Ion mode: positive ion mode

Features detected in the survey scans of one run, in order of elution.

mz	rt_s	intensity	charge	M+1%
597.490	1040	4.3e1	-	-
712.676	1041	6.5e1	-	-
728.710	1041	6.2e1	-	-
809.868	1042	5.1e1	-	-
727.664	1042	3.0e1	-	-
665.655	1043	8.7e1	-	-
144.984	1043	8.1e1	-	-
485.341	1043	1.5e1	-	-
525.508	1044	8.0e1	-	-
599.578	1044	6.7e1	-	-
838.834	1044	8.0e1	-	-
605.891	1044	6.3e1	-	-
673.877	1044	5.5e1	-	-
584.491	1044	4.9e1	-	-
699.656	1045	4.1e1	-	-
521.479	1045	5.6e1	-	-
401.949	1045	5.5e1	-	-
721.717	1045	2.9e1	-	-
686.653	1046	8.8e1	-	-
532.492	1046	7.4e1	-	-
730.711	1046	6.3e1	-	-
528.535	1046	5.8e1	-	-
482.465	1046	5.4e1	-	-
496.476	1047	7.6e1	-	-
668.649	1047	7.5e1	-	-
468.450	1047	4.3e1	-	-
651.642	1048	8.6e1	-	-
495.470	1048	4.9e1	-	-
464.405	1048	2.8e1	-	-
974.811	1049	6.4e1	-	-
537.921	1049	6.0e1	-	-
708.650	1049	4.6e1	-	-
772.777	1049	3.6e1	-	-
601.523	1050	9.1e1	-	-
584.590	1050	8.6e1	-	-
603.563	1050	8.7e1	-	-
583.604	1050	7.9e1	-	-
802.787	1050	5.0e1	-	-
671.616	1051	5.5e1	-	-
401.939	1051	4.9e1	-	-
